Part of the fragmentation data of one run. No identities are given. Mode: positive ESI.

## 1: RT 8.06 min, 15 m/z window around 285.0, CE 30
51.9407: 383
55.0550: 329
57.0706: 617
67.0548: 291
69.0705: 510
71.0862: 390
81.0704: 458
83.0860: 429
88.0760: 253
93.0370: 215
95.0859: 569
97.1015: 280
102.9483: 405
109.1014: 312
121.1012: 211
149.0232: 533
208.8835: 404
218.8683: 915
219.8716: 217
220.8838: 786
221.8837: 225
236.8784: 320
239.0694: 206
242.2469: 253
281.2951: 279
282.2782: 1000
283.2591: 445
284.2943: 895

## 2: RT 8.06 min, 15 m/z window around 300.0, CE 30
51.9407: 42
57.0706: 245
69.0705: 52
71.0863: 87
80.0500: 1000
81.0534: 45
81.0702: 42
85.1015: 40
90.9773: 45
95.0859: 48
218.8683: 92

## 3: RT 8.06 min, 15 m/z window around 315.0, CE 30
57.0706: 172
59.0319: 141
61.0111: 154
67.0549: 60
69.0705: 107
71.0862: 113
73.0474: 156
75.0266: 245
77.0423: 731
79.0215: 264
81.0703: 59
83.0860: 99
85.1016: 73
86.0969: 96
91.0578: 844
93.0370: 1000
95.0163: 93
95.0860: 67
97.1015: 122
105.0733: 273
111.1170: 75
119.0888: 112
133.1042: 74
147.1197: 54
209.1168: 63
237.1114: 71
309.2029: 57
313.2733: 168

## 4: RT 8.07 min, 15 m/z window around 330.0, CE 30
57.0707: 86
67.0550: 41
69.0704: 45
71.0863: 45
75.0266: 404
81.0705: 49
83.0861: 52
93.0370: 1000
95.0339: 56
95.0607: 360
95.0860: 59
98.9846: 70
109.1015: 45
121.0399: 179
164.0815: 59
218.8686: 45
325.2917: 498
326.2958: 127
327.0810: 65
330.3363: 49

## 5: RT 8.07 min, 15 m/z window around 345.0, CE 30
57.0706: 53
59.0320: 189
61.0112: 196
69.0704: 49
71.0862: 54
73.0474: 176
75.0266: 343
77.0423: 451
79.0215: 80
83.0861: 50
91.0578: 453
93.0370: 594
97.1015: 84
105.0733: 206
111.1170: 48
119.0887: 71
133.1041: 57
145.1043: 57
329.3229: 1000
330.3259: 288
331.3245: 61
343.3391: 102

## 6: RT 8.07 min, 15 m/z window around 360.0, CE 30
55.0549: 86
57.0707: 329
67.0547: 90
69.0705: 148
71.0862: 221
75.0266: 160
80.9485: 131
81.0704: 164
83.0861: 155
85.1016: 86
90.9770: 157
91.0585: 100
93.0370: 948
95.0161: 61
95.0859: 273
97.1014: 95
107.0526: 173
109.1013: 182
111.1170: 72
123.1170: 91
267.2671: 95
323.2764: 215
341.3046: 231
345.3174: 172
353.2656: 1000
354.2695: 275
355.2765: 93
358.3690: 129

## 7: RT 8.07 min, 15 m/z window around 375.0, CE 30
55.0549: 91
57.0707: 221
59.0319: 134
61.0112: 175
67.0550: 130
69.0706: 187
71.0863: 123
73.0474: 198
75.0266: 314
77.0423: 548
79.0215: 175
80.9483: 132
81.0703: 115
83.0861: 134
89.0598: 89
91.0578: 738
93.0371: 1000
95.0860: 180
97.1015: 167
105.0735: 179
109.1011: 100
119.0881: 89
195.1222: 98
329.3233: 314
330.3249: 119
343.3391: 316
344.3416: 97
357.3548: 257

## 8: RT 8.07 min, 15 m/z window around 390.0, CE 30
55.0550: 71
57.0706: 236
64.9780: 50
67.0548: 49
69.0706: 100
71.0862: 212
80.9483: 89
81.0703: 96
83.0860: 90
89.0598: 81
90.9773: 59
93.0372: 119
95.0860: 120
97.1015: 69
107.0523: 108
107.0858: 63
109.1016: 110
123.1170: 59
149.0232: 1000
150.0270: 92
167.0338: 159
167.0551: 117
169.0350: 63
195.1233: 74
197.2007: 186
377.3524: 87
385.3339: 50
389.3286: 72

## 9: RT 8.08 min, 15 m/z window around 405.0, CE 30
57.0706: 289
58.0659: 169
64.9781: 118
67.0548: 128
69.0704: 249
72.0813: 156
75.0266: 150
77.0422: 158
80.9483: 375
81.0703: 154
83.0860: 210
89.0602: 137
91.0577: 170
93.0370: 495
95.0858: 215
100.0759: 172
100.1124: 757
107.0525: 925
109.1012: 234
117.0733: 120
143.1174: 230
147.0651: 197
167.0554: 146
171.1490: 348
399.3487: 1000
400.3513: 402
401.3464: 147
404.1554: 303

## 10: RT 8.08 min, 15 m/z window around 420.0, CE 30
55.0550: 165
57.0706: 712
69.0706: 201
71.0862: 883
75.0267: 155
80.9484: 297
81.0703: 109
83.0859: 141
85.1018: 551
89.0602: 190
90.9770: 144
93.0371: 357
95.0860: 258
97.1014: 131
107.0526: 501
109.1015: 156
117.0732: 139
119.0856: 1000
120.0891: 111
127.1478: 131
149.0232: 921
167.0551: 189
185.0298: 119
237.0786: 256
239.1485: 201
413.2684: 375
414.2690: 151
417.3430: 103

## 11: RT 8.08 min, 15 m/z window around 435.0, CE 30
55.0549: 300
57.0706: 650
59.0611: 275
64.9780: 312
69.0705: 757
71.0861: 506
80.9484: 1000
81.0704: 335
82.9453: 354
83.0861: 292
85.1015: 256
89.0603: 909
90.9771: 789
93.0370: 488
95.0860: 584
98.9844: 234
107.0526: 558
109.1011: 590
121.1013: 223
123.1168: 344
133.0861: 494
167.0551: 270
185.0291: 233
226.9521: 387
237.0793: 463
239.1489: 893
428.3805: 336
429.3179: 324

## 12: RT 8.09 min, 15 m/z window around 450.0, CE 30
55.0549: 183
57.0707: 468
59.0611: 414
64.9780: 336
67.0549: 216
69.0706: 387
71.0861: 308
80.9483: 573
81.0703: 302
83.0861: 266
85.1016: 219
89.0601: 456
90.9770: 221
91.0577: 270
93.0370: 214
95.0859: 295
97.1015: 219
109.1015: 251
149.0235: 520
185.0298: 178
239.0952: 221
239.1486: 309
267.0652: 168
428.1331: 1000
429.1382: 412
443.3324: 500
445.1608: 813
449.3056: 203

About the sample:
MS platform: Thermo Q Exactive Orbitrap
Method: positive ion mode, C18 reversed phase
Material: small molecule standard mixes
Run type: standard
This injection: pulldowngroup: standards; sample source: standards (STD); chromatography: Reversed phase; Thermo Hypersil GOLD aQ C18 (100 x 2.1mm,1.9um)
Study: The native small molecule interaction landscape of transcription factors and essential enzymes in E. coli
Repository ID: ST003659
